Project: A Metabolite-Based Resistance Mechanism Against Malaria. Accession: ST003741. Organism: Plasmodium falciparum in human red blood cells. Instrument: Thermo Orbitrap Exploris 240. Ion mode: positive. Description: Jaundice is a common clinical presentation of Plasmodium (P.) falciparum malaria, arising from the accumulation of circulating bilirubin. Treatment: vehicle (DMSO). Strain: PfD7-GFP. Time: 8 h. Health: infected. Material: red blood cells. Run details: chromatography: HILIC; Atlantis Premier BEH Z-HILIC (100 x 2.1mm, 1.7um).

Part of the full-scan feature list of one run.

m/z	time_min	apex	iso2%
302.116	4.87	1.9e5	-
133.099	4.87	1.0e5	-
336.169	4.87	7.9e4	-
409.066	4.87	7.2e4	-
198.160	4.87	7.1e4	-
204.111	4.87	7.0e4	-
190.086	4.89	1.2e5	-
779.259	4.89	6.4e4	-
153.060	4.89	6.1e4	-
803.236	4.89	5.8e4	-
167.083	4.90	1.7e5	-
192.010	4.90	1.4e5	-
204.115	4.90	1.3e5	-
137.071	4.90	1.2e5	-
210.050	4.90	1.1e5	-
226.024	4.90	6.3e4	-
204.116	4.92	2.6e5	-
131.049	4.92	1.3e5	-
387.084	4.92	1.2e5	-
103.054	4.92	1.1e5	-
204.132	4.92	1.0e5	-
783.261	4.92	9.0e4	-
172.111	4.92	8.7e4	-
353.100	4.92	8.2e4	-
350.185	4.92	7.6e4	-
166.091	4.94	2.7e5	-
206.129	4.94	1.7e5	-
282.181	4.94	1.2e5	-
173.103	4.94	6.6e4	-
288.253	4.94	5.8e4	-
166.095	4.94	5.8e4	-
204.129	4.95	3.5e5	-
205.120	4.95	1.8e5	-
60.044	4.97	4.7e5	-
200.128	4.97	3.7e5	-
76.039	4.97	2.7e5	-
133.099	4.97	1.8e5	-
243.170	4.97	1.3e5	-
619.163	4.98	1.0e5	-
132.098	5.00	3.6e5	-
240.123	5.00	3.5e5	-
106.086	5.00	1.4e5	-
85.028	5.00	7.1e4	-
68.464	5.00	7.0e4	-
205.120	5.01	2.0e5	-
133.108	5.01	1.1e5	-
166.082	5.01	1.0e5	-
132.108	5.01	6.9e4	-
309.137	5.01	6.0e4	-
315.075	5.01	5.8e4	-
60.044	5.03	4.6e5	-
145.049	5.03	6.6e4	-
204.116	5.04	4.0e5	-
132.089	5.04	5.7e4	-
192.123	5.06	3.3e5	-
204.118	5.06	3.2e5	-
172.133	5.07	4.7e5	-
195.122	5.07	3.1e5	-
158.117	5.07	3.0e5	-
134.108	5.07	1.1e5	-
181.988	5.07	8.3e4	-
68.464	5.07	8.2e4	-
120.102	5.07	6.1e4	-
745.275	5.09	8.2e4	-
462.361	5.09	6.4e4	-
204.130	5.11	2.6e5	-
275.053	5.11	1.3e5	-
132.107	5.11	1.3e5	-
794.546	5.11	8.7e4	-
447.255	5.11	7.6e4	-
769.252	5.11	7.5e4	-
212.106	5.12	1.2e5	-
87.100	5.14	4.3e5	-
133.099	5.14	2.8e5	-
173.128	5.14	1.0e5	-
341.098	5.14	7.6e4	-
321.111	5.14	7.0e4	-
319.222	5.14	6.1e4	-
269.088	5.14	6.0e4	-
461.358	5.15	2.3e5	-
319.116	5.15	1.2e5	-
234.027	5.15	1.0e5	-
60.044	5.17	3.9e5	-
132.105	5.18	5.2e5	-
138.115	5.18	2.5e5	-
360.198	5.18	1.3e5	-
139.122	5.18	1.0e5	-
307.043	5.18	8.2e4	-
132.110	5.18	7.3e4	-
383.138	5.18	6.0e4	-
754.287	5.20	1.0e5	-
194.117	5.21	1.1e5	-
700.137	5.21	7.9e4	-
184.985	5.23	2.8e5	-
186.981	5.23	1.2e5	-
209.092	5.23	6.2e4	-
83.060	5.24	2.0e5	-
706.218	5.24	8.1e4	-
202.144	5.24	8.1e4	-
79.021	5.26	3.6e5	-
204.130	5.29	1.5e5	-
122.071	5.29	1.1e5	-
195.122	5.31	4.0e5	-
159.149	5.31	8.9e4	-
184.985	5.32	2.5e5	-
60.044	5.34	3.3e5	-
171.149	5.34	2.9e5	-
374.301	5.34	8.7e4	-
142.086	5.34	6.0e4	-
336.169	5.34	5.8e4	-
204.117	5.35	1.7e5	-
330.088	5.35	6.1e4	-
83.060	5.37	2.1e5	-
194.117	5.37	1.8e5	-
133.099	5.38	7.1e4	-
97.076	5.40	1.0e5	-
260.106	5.40	9.6e4	-
182.057	5.41	2.7e5	-
204.118	5.41	8.1e4	-
542.206	5.41	5.8e4	-
111.091	5.44	3.1e5	-
144.098	5.44	2.4e5	-
217.154	5.44	9.6e4	-
243.279	5.46	7.1e4	-
133.099	5.47	1.1e5	-
260.124	5.47	7.3e4	-
188.139	5.52	4.7e5	-
116.082	5.52	9.6e4	-
749.276	5.52	6.7e4	-
266.110	5.52	6.5e4	-
368.219	5.52	5.7e4	-
138.122	5.54	6.3e4	-
176.128	5.55	5.1e5	-
182.057	5.55	5.0e5	-
144.048	5.55	1.0e5	-
144.094	5.57	1.1e5	-
175.086	5.57	1.1e5	-
144.110	5.57	9.8e4	-
69.070	5.60	2.1e5	-
138.115	5.61	2.9e5	-
132.108	5.61	8.4e4	-
80.049	5.61	6.1e4	-
527.249	5.61	5.8e4	-
133.099	5.63	1.6e5	-
279.133	5.63	1.4e5	-
265.102	5.63	1.1e5	-
319.116	5.63	1.1e5	-
265.119	5.63	7.8e4	-
139.115	5.63	6.3e4	-
281.029	5.63	6.0e4	-
122.071	5.65	3.5e5	-
259.176	5.65	6.3e4	-
447.255	5.66	3.2e5	-
79.021	5.66	2.5e5	-
194.117	5.68	1.9e5	-
759.269	5.68	1.2e5	-
144.108	5.68	1.2e5	-
266.108	5.68	1.1e5	-
139.122	5.68	1.0e5	-
144.112	5.68	7.0e4	-
408.206	5.69	4.1e5	-
309.118	5.69	2.0e5	-
144.093	5.69	8.3e4	-
84.080	5.69	7.5e4	-
266.118	5.69	6.5e4	-
166.084	5.71	2.1e5	-
267.127	5.71	6.8e4	-
760.273	5.72	6.4e4	-
145.099	5.74	2.5e5	-
189.142	5.74	6.7e4	-
329.207	5.75	8.8e4	-
374.301	5.75	7.3e4	-
360.198	5.77	4.4e5	-
119.089	5.77	3.7e5	-
176.139	5.77	1.6e5	-
190.143	5.77	1.3e5	-
274.122	5.77	9.5e4	-
162.123	5.78	1.6e5	-
177.131	5.78	1.2e5	-
276.101	5.80	4.8e5	-
146.092	5.81	2.0e5	-
178.086	5.81	8.1e4	-
145.099	5.81	7.4e4	-
111.091	5.83	5.0e5	-
195.122	5.85	3.9e5	-
119.083	5.85	1.8e5	-
72.081	5.85	1.2e5	-
159.091	5.85	7.2e4	-
374.214	5.85	6.7e4	-
265.035	5.85	5.9e4	-
261.180	5.88	2.3e5	-
669.270	5.88	1.7e5	-
187.115	5.88	8.5e4	-
382.190	5.88	7.1e4	-
520.250	5.89	4.2e5	-
233.078	5.89	9.8e4	-
355.114	5.89	9.4e4	-
356.115	5.91	3.9e5	-
158.040	5.91	8.0e4	-
455.222	5.92	2.6e5	-
